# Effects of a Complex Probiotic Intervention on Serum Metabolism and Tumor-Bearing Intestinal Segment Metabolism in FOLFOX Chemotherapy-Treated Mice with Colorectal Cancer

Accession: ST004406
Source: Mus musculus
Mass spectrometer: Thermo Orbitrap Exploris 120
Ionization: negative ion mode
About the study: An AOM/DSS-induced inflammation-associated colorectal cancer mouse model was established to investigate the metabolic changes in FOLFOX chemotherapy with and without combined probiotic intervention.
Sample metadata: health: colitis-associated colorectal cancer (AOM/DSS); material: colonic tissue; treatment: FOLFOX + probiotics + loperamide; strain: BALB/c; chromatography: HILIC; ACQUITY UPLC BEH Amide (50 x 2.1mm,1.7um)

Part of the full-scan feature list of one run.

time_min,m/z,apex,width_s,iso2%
1.22,1017.344,2.6e5,5,-
1.22,199.001,2.5e5,13,-
1.22,174.001,2.1e5,6,-
1.22,329.151,2.0e5,15,-
1.22,303.012,1.7e5,10,-
1.22,1103.522,1.5e5,11,-
1.24,946.006,4.8e5,13,-
1.24,370.230,4.1e5,15,-
1.24,130.889,2.6e5,9,-
1.24,1077.517,2.6e5,10,-
1.24,1033.680,2.1e5,13,-
1.24,659.995,1.7e5,13,-
1.24,211.000,1.6e5,45,-
1.24,1035.680,1.5e5,13,-
1.25,944.508,4.6e5,11,-
1.25,179.021,3.8e5,9,-
1.25,1016.011,3.3e5,13,-
1.25,215.032,2.2e5,19,-
1.25,1048.018,2.0e5,14,-
1.25,918.008,1.7e5,5,-
1.25,784.001,1.6e5,12,-
1.25,916.512,1.6e5,10,-
1.25,1052.345,1.4e5,7,-
1.26,836.506,3.0e5,5,-
1.26,1014.015,2.5e5,13,-
1.26,1105.016,2.3e5,13,-
1.26,802.669,1.9e5,12,-
1.26,1076.518,1.6e5,4,-
1.26,785.666,1.5e5,6,-
1.27,837.504,3.4e5,5,-
1.27,942.513,2.3e5,13,-
1.27,339.209,2.2e5,15,-
1.27,1092.265,2.1e5,3,-
1.27,945.257,1.8e5,8,-
1.27,1018.676,1.5e5,4,-
1.27,1079.513,1.5e5,3,-
1.27,413.162,1.5e5,4,-
1.27,871.341,1.4e5,4,-
1.27,1081.015,1.4e5,4,-
1.28,944.009,5.4e5,13,-
1.28,945.507,4.5e5,10,39
1.28,785.000,2.8e5,13,-
1.28,1016.678,2.6e5,13,-
1.28,363.208,1.5e5,11,-
1.28,1010.766,1.4e5,4,-
1.29,1078.016,1.7e5,11,-
1.29,315.208,1.4e5,11,-
1.29,1065.765,1.4e5,5,-
1.30,223.976,3.7e5,6,-
1.30,167.017,3.4e5,8,-
1.30,948.004,2.2e5,13,-
1.31,236.092,1.4e6,9,-
1.31,129.996,7.3e5,3,-
1.31,321.093,6.1e5,3,-
1.31,131.071,3.2e5,4,-
1.31,153.997,2.9e5,3,-
1.32,103.003,1.6e6,12,-
1.32,255.047,1.5e6,2,-
1.32,208.028,1.5e6,11,-
1.32,794.544,1.4e6,5,38
1.32,816.529,9.7e5,7,-
1.32,844.559,9.3e5,8,39
1.32,277.155,8.9e5,3,-
1.32,267.072,7.7e5,3,-
1.32,163.840,7.3e5,6,-
1.32,818.540,7.1e5,6,-
1.32,75.008,6.9e5,19,-
1.32,96.922,6.6e5,21,-
1.32,329.189,6.4e5,3,-
1.32,311.221,5.9e5,5,-
1.32,112.895,5.5e5,3,-
1.32,140.986,4.8e5,14,-
1.32,746.510,4.4e5,15,-
1.32,198.026,4.4e5,3,-
1.32,768.528,3.7e5,7,-
1.32,366.012,3.3e5,4,-
1.32,146.866,3.0e5,3,-
1.32,155.910,2.9e5,14,-
1.32,292.070,2.8e5,5,-
1.32,324.038,2.7e5,5,-
1.32,164.839,2.6e5,5,-
1.32,162.842,2.5e5,12,-
1.32,144.869,2.2e5,5,-
1.32,317.224,2.1e5,19,-
1.32,157.908,2.0e5,5,-
1.32,772.527,1.8e5,12,-
1.34,147.029,1.4e6,35,-
1.34,189.003,1.2e6,9,-
1.34,792.528,1.2e6,5,-
1.34,528.271,8.7e5,7,-
1.34,820.559,8.5e5,7,47
1.34,306.057,8.0e5,6,-
1.34,286.924,7.2e5,4,-
1.34,224.067,7.2e5,21,-
1.34,135.970,6.7e5,21,-
1.34,288.921,6.6e5,4,-
1.34,210.016,6.2e5,23,-
1.34,161.008,6.1e5,9,-
1.34,304.895,5.9e5,5,-
1.34,416.227,5.8e5,3,-
1.34,302.898,5.7e5,5,-
1.34,722.511,5.5e5,11,-
1.34,182.929,5.2e5,13,-
1.34,302.043,5.2e5,5,-
1.34,315.002,4.4e5,6,-
1.34,300.073,4.1e5,13,-
1.34,552.271,4.1e5,6,-
1.34,196.010,3.8e5,11,-
1.34,183.015,3.7e5,19,-
1.34,218.081,3.5e5,3,-
1.34,748.525,3.5e5,9,-
1.34,244.022,2.7e5,10,-
1.34,248.034,2.6e5,5,-
1.34,340.079,2.6e5,7,-
1.34,137.891,2.6e5,14,-
1.34,198.017,2.6e5,30,-
1.34,290.918,2.4e5,3,-
1.34,248.972,2.1e5,49,-
1.34,184.926,2.0e5,14,-
1.34,167.834,2.0e5,8,-
1.34,138.970,1.9e5,13,-
1.34,240.063,1.8e5,5,-
1.34,258.991,1.6e5,3,-
1.34,206.020,1.6e5,28,-
1.34,497.286,1.5e5,11,-
1.34,163.024,1.4e5,17,-
1.35,117.055,1.5e6,3,-
1.35,413.055,8.8e5,7,-
1.35,115.003,5.5e5,39,-
1.35,84.009,4.7e5,42,-
1.35,166.013,3.8e5,5,-
1.35,137.035,3.3e5,5,-
1.35,843.548,3.1e5,9,-
1.35,134.001,1.9e5,6,-
1.35,201.034,1.8e5,7,-
1.35,177.990,1.7e5,8,-
1.35,226.026,1.6e5,20,-
1.35,395.045,1.5e5,3,-
1.35,742.537,1.4e5,9,-
1.36,517.281,1.6e6,5,-
1.36,615.234,1.6e6,4,16
1.36,135.894,9.6e5,11,-
1.36,79.957,7.4e5,36,-
1.36,418.225,7.2e5,5,-
1.36,1051.555,5.4e5,3,-
1.36,154.036,4.8e5,31,-
1.36,432.222,4.7e5,7,-
1.36,156.004,4.2e5,33,-
1.36,132.900,4.0e5,11,-
1.36,782.211,3.8e5,5,82
1.36,646.175,3.7e5,3,-
1.36,98.020,3.6e5,5,-
1.36,211.108,2.7e5,19,-
1.36,650.320,2.4e5,4,-
1.36,96.969,2.3e5,26,-
1.36,193.071,2.3e5,6,-
1.36,479.276,2.2e5,13,-
1.36,82.954,1.9e5,33,-
1.36,768.235,1.8e5,3,-
1.36,128.572,1.7e5,3,-
1.36,737.534,1.5e5,4,-
1.37,137.986,1.4e6,14,-
1.37,1029.572,1.3e6,3,28
1.37,137.024,1.0e6,6,-
1.37,515.266,4.6e5,3,-
1.37,1067.527,4.5e5,3,-
1.37,206.081,4.0e5,4,-
1.37,614.207,3.9e5,4,-
1.37,323.100,3.6e5,10,-
1.37,592.224,3.6e5,5,-
1.37,704.294,3.2e5,3,-
1.37,766.237,2.9e5,3,-
1.37,118.969,2.4e5,23,-
1.37,648.171,2.3e5,3,-
1.37,815.327,2.2e5,3,-
1.37,247.543,1.7e5,3,-
1.37,257.067,1.5e5,16,-
1.38,295.608,1.1e6,4,-
1.38,596.285,3.1e5,3,-
1.38,673.191,2.2e5,3,-
1.38,288.618,1.9e5,4,-
1.38,146.024,1.9e5,31,-
1.38,238.009,1.6e5,24,-
1.39,328.096,8.1e5,5,-
1.39,506.286,3.6e5,9,-
1.39,570.225,2.5e5,5,-
1.39,189.112,2.5e5,5,-
1.39,586.199,2.0e5,3,-
1.39,287.054,2.0e5,5,-
1.39,193.024,1.8e5,33,-
1.39,137.010,1.7e5,19,-
1.39,510.251,1.6e5,5,-
1.40,251.078,1.0e6,5,-
1.40,116.972,6.2e5,23,-
1.40,132.946,2.0e5,21,-
1.40,871.579,2.0e5,10,-
1.40,171.888,2.0e5,13,-
1.40,99.020,1.9e5,25,-
1.40,530.277,1.8e5,3,-
1.41,94.980,6.6e5,34,-
1.41,117.928,2.6e5,22,-
1.41,112.003,2.4e5,33,-
1.41,498.311,1.5e5,9,-
1.41,294.008,1.4e5,3,-
1.42,165.019,4.6e5,9,-
1.42,192.989,2.4e5,13,-
1.42,163.040,2.2e5,17,-
1.42,329.073,2.0e5,3,-
1.42,192.958,1.7e5,26,-
1.42,579.388,1.4e5,3,-
1.44,190.035,1.6e6,31,-
1.44,137.917,3.4e5,17,-
1.44,412.090,2.5e5,3,-
1.44,176.980,2.0e5,24,-
1.45,164.021,1.2e6,4,-
1.45,112.985,9.6e5,55,-
1.45,259.042,7.9e5,4,-
1.45,129.055,7.4e5,20,-
1.45,121.944,6.8e5,21,-
1.45,155.020,3.8e5,35,-
1.45,210.043,2.4e5,3,-
1.45,140.010,2.3e5,5,-
1.45,188.035,2.2e5,13,-
1.45,211.946,2.2e5,15,-
1.45,112.015,2.0e5,33,-
1.45,210.062,1.9e5,3,-
1.45,500.267,1.9e5,5,-
1.45,431.929,1.8e5,5,-
1.45,283.060,1.7e5,5,-
1.45,193.879,1.4e5,10,-
1.45,416.209,1.4e5,6,-
1.45,198.907,1.4e5,15,-
1.46,287.610,1.4e6,5,-
1.46,357.997,1.1e6,6,33
1.46,97.004,9.0e5,8,-
1.46,114.030,7.5e5,5,-
1.46,373.971,7.4e5,5,-
1.46,220.031,6.9e5,5,-
1.46,195.010,6.7e5,5,-
1.46,339.057,6.2e5,5,-
1.46,214.995,4.6e5,6,-
1.46,385.015,4.3e5,5,-
1.46,400.989,3.6e5,6,-
1.46,158.033,3.4e5,5,-
1.46,375.968,2.7e5,5,-
1.46,840.574,2.6e5,13,-
1.46,816.575,2.5e5,15,-
1.46,367.054,2.5e5,5,-
1.46,331.077,2.2e5,5,-
1.46,216.992,1.8e5,6,-
1.46,337.061,1.8e5,3,-
1.46,256.068,1.6e5,5,-
1.46,394.072,1.5e5,4,-
1.46,307.263,1.4e5,24,-
1.46,433.926,1.4e5,4,-
1.47,237.054,1.6e6,5,-
1.47,135.920,9.0e5,19,-
1.47,239.039,2.5e5,5,-
1.47,230.968,2.1e5,6,-
1.47,278.050,2.0e5,6,-
1.47,353.035,1.5e5,3,-
1.47,288.928,1.5e5,6,-
1.48,181.050,7.7e5,5,-
1.48,325.183,4.2e5,33,-
1.49,209.948,1.3e6,16,-
1.49,164.057,6.4e5,6,-
1.49,153.868,2.0e5,27,-
1.49,371.243,1.8e5,7,-
1.49,182.988,1.4e5,19,-
1.50,227.007,3.9e5,8,-
1.50,162.042,3.8e5,7,-
1.51,167.034,1.6e5,7,-
1.52,263.139,2.0e5,5,-
1.52,171.957,1.9e5,17,-
1.52,210.949,1.7e5,15,-
1.52,868.607,1.5e5,17,-
1.54,102.019,7.7e5,31,-
1.54,243.170,4.8e5,5,-
1.54,410.151,4.4e5,5,-
1.54,437.169,4.1e5,5,-
1.54,374.174,3.9e5,5,-
1.54,305.054,2.8e5,5,-
1.54,470.279,2.0e5,8,-
1.54,242.996,1.6e5,5,-
1.54,225.926,1.6e5,11,-
1.54,412.147,1.5e5,4,-
1.55,197.942,4.0e5,5,-
1.55,392.209,3.2e5,6,-
1.55,302.957,3.0e5,3,-
1.55,318.931,2.4e5,4,-
1.55,199.939,1.8e5,3,-
1.55,261.127,1.8e5,7,-
1.55,372.213,1.8e5,13,-
1.55,467.300,1.4e5,7,-
1.56,224.961,1.0e6,5,-
1.56,141.980,8.7e5,5,-
1.56,98.028,5.7e5,16,-
1.56,240.935,4.7e5,5,-
1.56,256.012,2.3e5,31,-
1.56,497.299,2.1e5,7,-
1.56,213.916,2.0e5,5,-
1.56,257.042,1.5e5,13,-
1.56,103.031,1.4e5,3,-
1.57,397.081,3.1e5,4,-
1.57,99.021,2.6e5,25,-
1.57,131.034,2.3e5,25,-
1.57,434.302,2.1e5,7,-
1.57,392.044,1.8e5,4,-
1.57,435.036,1.7e5,3,-
1.57,850.644,1.4e5,7,-
1.58,182.075,9.0e5,5,-
1.58,375.108,7.2e5,5,-
1.58,219.058,4.8e5,4,-
1.58,357.097,3.9e5,5,-
1.58,458.347,3.3e5,7,-
1.58,276.071,3.3e5,23,-
1.58,304.095,3.3e5,4,-
1.58,374.124,3.0e5,5,-
1.58,257.014,2.9e5,5,-
1.58,524.317,2.4e5,8,-
1.58,243.037,2.4e5,4,-
1.58,419.063,2.2e5,3,-
1.58,184.097,2.0e5,7,-
1.58,221.055,1.9e5,3,-
1.58,202.053,1.8e5,7,-
1.58,320.069,1.6e5,3,-
1.58,281.059,1.6e5,3,-
1.58,243.027,1.5e5,10,-
1.58,155.865,1.5e5,25,-
1.58,259.011,1.4e5,3,-
1.59,310.114,1.1e6,5,-
1.59,188.092,8.8e5,5,-
1.59,88.004,7.6e5,34,-
1.59,872.647,6.9e5,8,-
1.59,289.067,6.9e5,30,-
1.59,241.040,6.8e5,5,-
1.59,213.066,6.2e5,12,-
1.59,180.033,5.3e5,4,-
1.59,268.059,5.3e5,4,-
1.59,155.983,4.3e5,17,-
1.59,265.084,4.0e5,4,-
1.59,284.033,2.5e5,4,-
1.59,139.092,2.5e5,5,-
1.59,346.091,2.1e5,5,-
1.59,867.657,1.9e5,5,-
1.59,283.190,1.5e5,8,-
1.60,845.628,9.0e5,8,-
1.60,871.689,7.8e5,8,-
1.60,847.640,7.8e5,9,41
1.60,180.027,7.3e5,19,-
1.60,874.661,6.2e5,8,15
1.60,162.939,5.6e5,21,-
1.60,285.206,4.2e5,9,-
1.60,158.061,4.1e5,31,-
1.60,295.608,3.1e5,5,-
1.60,818.593,3.0e5,17,-
1.60,176.038,3.0e5,4,-
1.60,406.197,2.5e5,7,-
1.60,311.167,2.3e5,35,-
1.60,197.807,2.2e5,19,-
1.60,843.657,1.8e5,7,-
1.60,291.045,1.5e5,15,-
1.60,908.684,1.5e5,5,-
1.60,442.173,1.4e5,7,-
1.61,869.673,1.1e6,7,-
1.61,354.039,4.5e5,14,-
1.61,219.038,3.3e5,15,-
1.61,172.097,2.9e5,5,-
1.61,288.618,2.6e5,13,-
1.61,469.192,2.1e5,7,-
1.61,113.024,1.9e5,21,-
1.61,817.598,1.5e5,7,-
1.62,273.006,7.5e5,5,-
1.62,177.040,6.2e5,32,-
1.62,333.111,6.0e5,5,-
1.62,396.107,2.8e5,5,-
1.62,844.611,2.7e5,13,-
1.62,196.001,2.7e5,29,-
1.62,841.643,2.3e5,6,-
1.62,195.810,1.6e5,17,-
1.62,277.050,1.4e5,16,-
1.62,254.220,1.4e5,28,-
1.64,223.081,1.7e6,5,-
1.64,199.037,7.6e5,5,-
1.64,102.031,6.2e5,34,-
1.64,159.029,3.8e5,30,-
1.64,324.122,3.8e5,5,-
1.64,117.055,3.8e5,5,-
1.64,764.595,3.6e5,6,-
1.64,247.054,2.9e5,13,-
1.64,201.034,2.4e5,5,-
1.64,208.061,2.2e5,5,-
1.64,219.977,1.9e5,25,-
1.64,224.048,1.8e5,13,-
1.64,185.038,1.8e5,18,-
1.64,528.298,1.4e5,3,-
1.64,215.032,1.4e5,5,-
1.65,83.025,8.4e5,31,-
1.65,332.075,6.9e5,5,-
1.65,359.094,6.0e5,5,-
